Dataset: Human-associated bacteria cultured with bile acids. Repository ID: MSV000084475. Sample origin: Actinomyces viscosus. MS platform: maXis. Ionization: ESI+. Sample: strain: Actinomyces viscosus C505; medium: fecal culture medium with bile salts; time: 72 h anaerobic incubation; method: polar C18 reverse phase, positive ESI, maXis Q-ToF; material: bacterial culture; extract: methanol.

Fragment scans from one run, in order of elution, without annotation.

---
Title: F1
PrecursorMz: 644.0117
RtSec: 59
mzs: [642.3354, 641.3360, 481.2351, 379.1117, 332.1590, 325.1819, 287.1711, 244.1236, 232.1194, 215.0501, 158.0995, 155.0825, 152.0613, 129.0987]
intensities: [29, 100, 13, 15, 12, 14, 14, 13, 26, 13, 12, 19, 16, 14]

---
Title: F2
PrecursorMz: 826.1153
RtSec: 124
mzs: [668.1146, 623.0334, 622.0272, 562.8288, 540.0187, 436.0859, 412.1518, 397.1669, 205.0978, 188.0716, 170.0589, 166.0909, 160.0908, 146.0634]
intensities: [2, 9, 100, 3, 4, 3, 2, 2, 19, 24, 3, 3, 2, 4]

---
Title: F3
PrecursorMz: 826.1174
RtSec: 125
mzs: [624.0426, 623.0368, 622.0295, 573.0135, 540.0208, 454.5172, 367.1588, 305.0379, 280.1211, 206.1029, 205.0977, 189.0730, 188.0713, 146.0579]
intensities: [3, 17, 100, 2, 2, 2, 2, 2, 2, 2, 16, 4, 39, 3]

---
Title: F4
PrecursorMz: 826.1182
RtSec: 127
mzs: [624.0380, 623.0323, 622.0291, 540.0036, 206.1019, 205.0988, 189.0743, 188.0713, 159.0909, 146.0607]
intensities: [2, 12, 100, 3, 2, 13, 5, 36, 1, 2]

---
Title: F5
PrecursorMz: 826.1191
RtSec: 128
mzs: [624.0277, 623.0290, 622.0292, 540.0033, 478.0122, 206.1008, 205.0978, 189.0737, 188.0718, 159.0919, 146.0624]
intensities: [2, 10, 100, 3, 1, 3, 16, 3, 28, 1, 3]

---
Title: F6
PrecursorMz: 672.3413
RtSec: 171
mzs: [669.2856, 658.3267, 657.3180, 625.3199, 528.2781, 516.7573, 496.2819, 397.2105, 369.2132, 284.1242, 208.0757, 191.0510, 166.0873, 86.0972]
intensities: [52, 54, 100, 87, 63, 75, 43, 97, 77, 93, 91, 47, 44, 92]

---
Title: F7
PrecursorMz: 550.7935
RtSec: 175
mzs: [466.2063, 399.1968, 365.2169, 337.2260, 263.1337, 235.1517, 231.1241, 230.1137, 217.1363, 213.0870, 183.1476, 136.0777, 129.1022, 84.0435]
intensities: [13, 16, 19, 32, 12, 30, 29, 100, 35, 21, 17, 16, 17, 15]

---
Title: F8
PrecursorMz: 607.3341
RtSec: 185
mzs: [582.3519, 499.2664, 491.2351, 476.6893, 470.2281, 326.1680, 230.1134, 213.1659, 199.1094, 183.1526, 120.0837, 110.0717, 87.1021, 86.0970]
intensities: [13, 14, 15, 14, 17, 22, 100, 19, 15, 25, 19, 39, 17, 37]

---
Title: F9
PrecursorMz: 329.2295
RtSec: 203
mzs: [329.2301, 302.9933, 283.0760, 259.1093, 223.0333, 219.0072, 200.8575, 198.0204, 185.0148, 180.0456, 174.1553, 164.1073, 147.0332, 142.0571]
intensities: [100, 8, 8, 6, 6, 7, 6, 7, 6, 6, 7, 11, 8, 6]

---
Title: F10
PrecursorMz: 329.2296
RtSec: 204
mzs: [329.2311, 311.0767, 290.8859, 240.9877, 229.0987, 225.0912, 224.8950, 222.1026, 214.0814, 213.0491, 200.0811, 184.0696, 109.0641, 94.0667]
intensities: [100, 8, 8, 7, 7, 7, 7, 7, 7, 7, 8, 8, 8, 11]

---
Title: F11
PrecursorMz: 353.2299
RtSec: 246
mzs: [353.2282, 351.1892, 312.8051, 282.9675, 267.1303, 255.0335, 207.1360, 207.0695, 187.1159, 175.0036, 147.1234, 122.1066, 121.0880, 101.0448]
intensities: [100, 10, 8, 9, 7, 8, 7, 7, 8, 9, 12, 9, 8, 8]

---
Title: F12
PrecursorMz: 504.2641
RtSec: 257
mzs: [504.2631, 487.2496, 486.2494, 444.2129, 442.2724, 434.1588, 424.2538, 387.1895, 384.6502, 356.2402, 342.0381, 335.1076, 306.2051, 124.0138]
intensities: [100, 8, 17, 4, 5, 4, 5, 4, 5, 5, 4, 4, 5, 4]

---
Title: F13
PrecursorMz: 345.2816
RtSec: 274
mzs: [247.8300, 244.9078, 241.2340, 240.2330, 239.1769, 237.0999, 221.9766, 219.8882, 204.9363, 199.1515, 143.9899, 130.8875, 127.0719, 103.0552]
intensities: [10, 10, 27, 100, 9, 14, 10, 11, 12, 15, 12, 11, 10, 11]

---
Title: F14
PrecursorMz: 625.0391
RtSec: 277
mzs: [623.0327, 622.0291, 558.0155, 541.0123, 540.0062, 477.9895, 475.9916, 455.9816, 415.9727, 413.9767, 393.9745, 351.9592, 289.9446]
intensities: [17, 100, 4, 2, 13, 5, 2, 2, 2, 1, 3, 2, 1]

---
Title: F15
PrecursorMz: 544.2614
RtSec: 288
mzs: [544.2655, 542.2605, 477.7259, 430.2080, 412.0903, 403.0231, 366.9479, 345.2023, 310.9181, 309.1137, 238.1002, 210.9019, 203.0832, 138.0951]
intensities: [100, 10, 7, 7, 10, 7, 6, 7, 7, 6, 8, 6, 6, 6]

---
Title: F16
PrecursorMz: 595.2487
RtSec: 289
mzs: [578.2341, 539.2686, 538.2275, 536.2166, 535.2055, 519.1945, 518.2037, 516.2015, 507.2043, 469.5416, 416.1950, 384.0927, 360.9155, 265.0238]
intensities: [20, 25, 30, 54, 29, 45, 100, 17, 18, 18, 19, 15, 15, 14]

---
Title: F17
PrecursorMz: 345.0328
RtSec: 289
mzs: [345.0344, 301.0303, 299.0300, 268.0691, 258.0069, 246.0151, 243.0345, 242.0371, 241.0450, 220.8796, 209.9349, 204.9933, 147.0226, 118.9187]
intensities: [45, 28, 100, 10, 19, 9, 12, 19, 61, 10, 11, 12, 9, 9]

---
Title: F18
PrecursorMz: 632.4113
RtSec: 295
mzs: [484.2723, 483.2642, 466.2585, 465.2523, 448.2481, 447.2439, 431.2769, 374.2779, 373.2733, 357.2696, 356.2667, 355.2636, 337.2518, 245.1551]
intensities: [3, 6, 8, 27, 4, 18, 7, 5, 17, 4, 31, 100, 3, 3]

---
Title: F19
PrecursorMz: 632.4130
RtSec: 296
mzs: [483.2636, 466.2587, 465.2510, 448.2418, 447.2407, 431.2752, 428.2677, 374.2768, 373.2738, 357.2744, 356.2668, 355.2635, 337.2495, 245.1529]
intensities: [7, 8, 22, 4, 17, 13, 6, 9, 24, 3, 26, 100, 4, 4]

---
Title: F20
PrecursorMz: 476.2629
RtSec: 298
mzs: [466.2591, 465.2502, 448.2480, 447.2426, 434.1962, 433.2786, 432.2799, 429.2300, 410.2023, 389.2024, 356.2654, 355.2639, 245.1557, 161.1345]
intensities: [10, 44, 5, 25, 4, 7, 7, 9, 7, 4, 14, 100, 8, 4]

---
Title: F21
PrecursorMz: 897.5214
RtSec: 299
mzs: [861.5443, 857.5370, 855.5302, 659.8905, 651.3686, 492.2430, 491.2442, 490.2437, 489.2334, 453.2618, 431.2756, 356.2704, 355.2667, 136.0757]
intensities: [10, 9, 10, 7, 9, 13, 34, 37, 100, 9, 13, 9, 19, 8]

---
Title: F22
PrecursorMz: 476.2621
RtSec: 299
mzs: [474.3225, 466.2580, 465.2513, 465.2073, 456.2448, 449.2426, 448.2491, 447.2424, 433.2854, 432.2823, 429.2278, 356.2668, 355.2641, 227.1832]
intensities: [8, 8, 38, 7, 8, 10, 9, 41, 7, 11, 8, 49, 100, 7]

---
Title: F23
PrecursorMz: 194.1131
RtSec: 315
mzs: [183.9136, 170.9176, 165.1077, 158.9940, 151.0582, 147.0778, 136.9333, 136.0455, 135.0442, 132.9355, 131.9758, 107.0514, 83.0510, 79.0556]
intensities: [8, 8, 7, 7, 11, 10, 19, 12, 100, 8, 7, 65, 12, 10]

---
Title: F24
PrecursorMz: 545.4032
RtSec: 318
mzs: [545.4018, 505.7453, 487.2848, 461.3165, 443.4088, 367.2786, 353.7695, 324.2443, 309.1608, 255.1209, 202.8975, 176.9235, 164.9187, 159.1205]
intensities: [100, 14, 11, 12, 13, 14, 12, 14, 12, 12, 14, 14, 11, 11]

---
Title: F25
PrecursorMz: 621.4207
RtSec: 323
mzs: [558.0140, 541.0121, 540.0062, 477.9883, 475.9930, 457.9792, 455.9913, 415.9703, 413.9751, 395.9672, 393.9737, 351.9622, 331.9560, 125.9917]
intensities: [22, 16, 100, 25, 25, 7, 14, 15, 7, 6, 25, 5, 10, 5]

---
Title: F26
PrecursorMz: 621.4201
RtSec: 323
mzs: [559.0150, 558.0205, 541.0091, 540.0054, 477.9887, 475.9923, 455.9898, 415.9735, 413.9772, 393.9714, 373.9659, 351.9582, 333.9513, 331.9548]
intensities: [6, 37, 14, 100, 42, 28, 18, 15, 16, 22, 6, 11, 6, 11]

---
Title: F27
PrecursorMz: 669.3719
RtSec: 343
mzs: [669.3713, 634.8821, 622.0098, 572.2018, 536.8622, 507.3476, 475.7918, 448.8983, 317.3378, 308.0296, 267.0150, 159.1144, 149.0154, 145.1239]
intensities: [100, 6, 14, 6, 7, 7, 7, 6, 9, 6, 8, 7, 8, 6]

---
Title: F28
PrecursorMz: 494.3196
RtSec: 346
mzs: [494.3200, 435.0494, 423.8066, 405.1208, 352.3681, 318.1519, 299.0663, 258.1124, 214.9297, 204.9338, 185.0750, 184.0754, 166.0637, 104.1077]
intensities: [16, 13, 19, 12, 12, 17, 12, 14, 13, 13, 21, 100, 14, 39]

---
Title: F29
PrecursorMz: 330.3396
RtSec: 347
mzs: [314.3328, 313.3282, 312.3272, 307.9436, 295.1348, 272.9807, 263.8904, 249.9037, 209.0580, 178.0658, 106.0872, 105.0735, 88.0768, 80.9537]
intensities: [47, 100, 86, 52, 66, 60, 60, 47, 56, 56, 46, 45, 54, 61]

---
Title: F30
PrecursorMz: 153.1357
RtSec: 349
mzs: [153.1390, 150.1254, 145.0600, 136.0768, 133.0550, 125.1071, 118.9428, 111.0905, 109.9305, 108.9616, 100.9531, 99.0917, 83.0611]
intensities: [100, 7, 10, 6, 5, 8, 9, 9, 6, 9, 10, 10, 12]

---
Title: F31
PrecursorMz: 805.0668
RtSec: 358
mzs: [609.4230, 608.9202, 608.4198, 434.2975, 433.2937, 417.2900, 416.2863, 415.2824, 358.2845, 357.2795]
intensities: [2, 4, 6, 3, 16, 2, 22, 100, 1, 7]

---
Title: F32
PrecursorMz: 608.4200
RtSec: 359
mzs: [468.2721, 467.2684, 450.2595, 449.2583, 431.2472, 412.2745, 403.7696, 403.2677, 394.2665, 359.2852, 358.2819, 357.2789, 247.1685, 215.1797]
intensities: [5, 13, 6, 22, 15, 4, 4, 5, 3, 4, 23, 100, 3, 4]

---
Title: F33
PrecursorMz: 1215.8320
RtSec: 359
mzs: [830.5600, 829.5509, 827.5317, 826.5441, 825.5453, 824.5411, 823.5388, 627.8918, 627.3912, 437.2604, 432.2592, 431.2562]
intensities: [1, 5, 1, 3, 15, 51, 100, 1, 2, 2, 2, 6]

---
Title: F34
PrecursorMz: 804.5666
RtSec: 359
mzs: [609.4250, 608.9214, 608.4191, 434.2944, 433.2920, 417.2891, 416.2855, 415.2822, 358.2824, 357.2794]
intensities: [2, 4, 4, 3, 16, 2, 18, 100, 2, 6]

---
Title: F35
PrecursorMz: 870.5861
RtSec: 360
mzs: [480.2937, 479.2935, 478.2928, 475.2385, 473.2489, 461.2789, 460.2827, 338.2771, 337.2747, 306.2807, 264.2381, 263.2379, 216.0645, 82.9463]
intensities: [6, 18, 66, 9, 5, 4, 33, 18, 100, 6, 4, 4, 6, 3]

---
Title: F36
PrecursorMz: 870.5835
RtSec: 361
mzs: [479.2930, 478.2945, 475.2442, 460.2803, 446.1690, 417.2380, 411.2040, 358.2858, 357.2882, 339.2853, 338.2788, 337.2742, 306.2803, 155.0106]
intensities: [21, 87, 13, 14, 5, 9, 4, 4, 4, 4, 34, 100, 8, 5]

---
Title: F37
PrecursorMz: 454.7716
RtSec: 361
mzs: [449.2482, 434.2994, 433.2986, 431.2449, 416.2798, 415.2814, 415.2221, 413.2327, 358.2820, 357.2801, 351.1456, 275.1986, 215.1785, 121.1048]
intensities: [20, 12, 22, 15, 25, 100, 10, 7, 24, 69, 7, 7, 9, 8]

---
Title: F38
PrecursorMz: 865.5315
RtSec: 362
mzs: [478.2935, 476.2964, 476.2387, 475.7930, 475.2377, 474.2468, 473.2389, 458.2175, 437.2611, 357.2740, 337.2718, 289.1558, 280.1460, 80.9492]
intensities: [26, 43, 12, 100, 30, 39, 89, 12, 29, 12, 20, 15, 19, 16]

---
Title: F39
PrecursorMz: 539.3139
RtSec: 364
mzs: [539.3151, 502.3362, 484.2538, 483.2494, 473.1944, 439.2157, 337.2724, 280.1497, 184.0747, 176.9928, 164.9946, 146.9813, 104.1075, 86.0979]
intensities: [3, 2, 19, 100, 4, 2, 6, 3, 2, 2, 2, 11, 62, 10]

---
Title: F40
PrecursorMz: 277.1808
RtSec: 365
mzs: [255.9879, 216.9766, 210.9678, 203.1047, 201.0441, 195.9110, 184.0747, 180.9527, 177.9163, 165.0564, 154.9394, 147.0435, 124.9971, 93.0704]
intensities: [17, 21, 16, 24, 17, 21, 42, 17, 16, 27, 21, 100, 20, 16]

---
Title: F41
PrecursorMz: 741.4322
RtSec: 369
mzs: [741.4304, 738.5030, 651.3812, 625.3764, 608.6814, 508.2591, 483.2409, 475.1517, 459.2532, 442.9968, 436.9846, 371.7744, 291.8483, 198.9748]
intensities: [100, 12, 7, 12, 7, 7, 5, 7, 6, 6, 6, 5, 7, 6]

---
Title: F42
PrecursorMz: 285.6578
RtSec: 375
mzs: [255.9240, 240.0961, 238.8848, 213.8503, 196.9179, 192.9652, 184.0722, 181.0192, 175.1457, 167.0236, 135.1197, 125.0017, 120.0683, 104.1087]
intensities: [23, 24, 29, 34, 29, 24, 48, 28, 23, 45, 29, 29, 31, 100]

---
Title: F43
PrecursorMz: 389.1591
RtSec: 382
mzs: [324.0813, 323.0721, 305.0682, 288.0596, 287.0585, 249.0467, 247.0462, 232.0183, 230.0372, 229.0628, 229.0355, 211.0287, 171.0162, 91.0566]
intensities: [10, 21, 26, 20, 25, 17, 100, 11, 15, 10, 39, 32, 11, 21]

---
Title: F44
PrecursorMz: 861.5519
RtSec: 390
mzs: [861.5478, 619.2922, 563.2283, 528.3056, 527.3007, 472.2390, 471.2360, 435.6990, 416.1771, 415.1778, 264.2662, 252.2655, 149.0629, 109.1043]
intensities: [13, 17, 19, 38, 80, 24, 38, 11, 26, 100, 16, 11, 17, 15]

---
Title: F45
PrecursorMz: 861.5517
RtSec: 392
mzs: [859.5096, 732.4579, 675.3785, 620.2817, 605.5382, 581.2314, 563.2194, 555.8610, 528.3054, 527.3022, 472.2338, 471.2377, 417.1797, 415.1729]
intensities: [18, 18, 15, 17, 21, 16, 18, 17, 33, 88, 26, 100, 26, 53]

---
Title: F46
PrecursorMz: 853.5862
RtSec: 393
mzs: [853.5885, 645.6436, 577.0085, 459.2545, 438.2953, 426.3820, 406.3347, 405.2755, 380.3391, 365.1229, 342.3001, 240.1688, 204.0879, 184.0839]
intensities: [100, 6, 6, 6, 6, 6, 6, 7, 7, 6, 7, 7, 9, 6]

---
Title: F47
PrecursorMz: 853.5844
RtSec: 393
mzs: [853.5849, 844.2242, 815.2893, 812.7914, 653.3185, 568.8124, 378.9138, 270.2833, 204.0875, 186.0771, 184.0759, 144.0686, 141.1165, 137.1344]
intensities: [100, 6, 6, 5, 6, 6, 6, 8, 10, 9, 10, 6, 5, 5]

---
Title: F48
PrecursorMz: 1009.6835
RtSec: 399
mzs: [990.6667, 844.6046, 762.6864, 682.5695, 657.6042, 522.5071, 521.5161, 520.5090, 503.5034, 502.4971, 282.2788, 265.2709, 264.2692, 253.2774]
intensities: [9, 9, 6, 9, 6, 15, 30, 100, 15, 25, 28, 11, 61, 6]

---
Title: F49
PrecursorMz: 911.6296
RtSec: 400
mzs: [911.6265, 780.5666, 745.6376, 683.5398, 657.6060, 443.0482, 423.0286, 368.2474, 322.8175, 305.9842, 289.9122, 200.9545, 169.9663, 162.9127]
intensities: [100, 6, 7, 6, 6, 6, 6, 7, 10, 12, 6, 10, 8, 11]

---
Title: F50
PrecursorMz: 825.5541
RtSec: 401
mzs: [825.5511, 778.6636, 647.6442, 624.0356, 567.5433, 540.9499, 486.2406, 343.1535, 338.3851, 332.8286, 185.0787, 184.8923, 184.0724, 157.1571]
intensities: [100, 18, 15, 18, 19, 14, 12, 12, 15, 16, 12, 14, 42, 16]

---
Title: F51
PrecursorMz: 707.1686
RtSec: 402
mzs: [707.1668, 705.4647, 704.6195, 558.4146, 544.2864, 538.5084, 505.2729, 455.3384, 299.1606, 286.0047, 285.0133, 184.0759, 125.0006, 90.9745]
intensities: [66, 8, 8, 8, 7, 11, 7, 17, 7, 7, 7, 100, 9, 7]

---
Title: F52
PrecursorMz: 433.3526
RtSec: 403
mzs: [356.2746, 310.1651, 306.2836, 245.0366, 237.1583, 189.0090, 184.8886, 150.0962, 145.1229, 139.1128, 132.0890, 128.9547, 107.9672, 90.9776]
intensities: [52, 52, 71, 68, 62, 100, 52, 58, 95, 56, 53, 56, 51, 94]

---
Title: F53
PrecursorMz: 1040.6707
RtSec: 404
mzs: [1022.6601, 538.5073, 537.5067, 536.5024, 520.4974, 519.4987, 518.4941, 507.4955, 506.4917, 282.2780, 272.2581, 265.2719, 264.2699, 252.2673]
intensities: [9, 9, 28, 100, 8, 31, 67, 10, 17, 18, 8, 15, 53, 10]

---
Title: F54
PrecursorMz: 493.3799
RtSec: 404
mzs: [452.3319, 451.3336, 435.3274, 434.3235, 433.3228, 407.3311, 406.3304, 405.3258, 357.1370, 314.8275, 184.8853, 184.0734, 164.1197, 139.9386]
intensities: [19, 32, 10, 37, 68, 2, 30, 100, 3, 3, 3, 10, 2, 3]

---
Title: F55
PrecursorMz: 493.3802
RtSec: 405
mzs: [493.3820, 453.3432, 452.3378, 451.3289, 448.4333, 435.3376, 434.3203, 433.3212, 420.3800, 406.3314, 405.3770, 405.3257, 184.0763, 98.9904]
intensities: [5, 4, 12, 29, 2, 4, 19, 80, 2, 36, 4, 100, 10, 3]

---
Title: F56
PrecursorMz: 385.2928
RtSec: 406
mzs: [385.2949, 383.2812, 383.2077, 354.3636, 327.2349, 322.3145, 264.2704, 214.1410, 185.8702, 184.8902, 177.1264, 105.0711, 90.9788, 82.9449]
intensities: [100, 11, 10, 10, 9, 10, 13, 11, 10, 36, 13, 15, 16, 9]

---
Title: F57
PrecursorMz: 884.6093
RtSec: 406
mzs: [884.6044, 882.5938, 753.3903, 539.5512, 536.4996, 508.2091, 288.1921, 282.8229, 273.2627, 265.2668, 264.2683, 253.2674, 184.0714, 159.1139]
intensities: [100, 4, 4, 3, 4, 3, 3, 3, 3, 3, 11, 3, 8, 2]

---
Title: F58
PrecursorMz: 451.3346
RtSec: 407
mzs: [449.3960, 326.2949, 309.3402, 283.0867, 260.8606, 248.0919, 240.9087, 201.0654, 200.0315, 199.0567, 188.9412, 184.9851, 154.0809, 125.1412]
intensities: [29, 52, 26, 35, 27, 26, 29, 68, 41, 100, 42, 28, 40, 32]

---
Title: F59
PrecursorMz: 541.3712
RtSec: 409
mzs: [541.3687, 538.2631, 525.4653, 407.2427, 331.6609, 283.2679, 282.2774, 278.9975, 265.2755, 264.2704, 256.2655, 200.9536, 107.0876, 82.0685]
intensities: [64, 10, 11, 21, 12, 14, 45, 13, 20, 100, 19, 11, 14, 12]

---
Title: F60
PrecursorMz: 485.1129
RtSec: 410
mzs: [485.1118, 466.3887, 410.3776, 352.9964, 214.9182, 200.0846, 196.0761, 184.0725, 158.1161, 139.0767, 95.0936, 90.9811, 85.1021, 80.9472]
intensities: [100, 7, 6, 6, 6, 6, 7, 8, 6, 6, 8, 7, 6, 8]
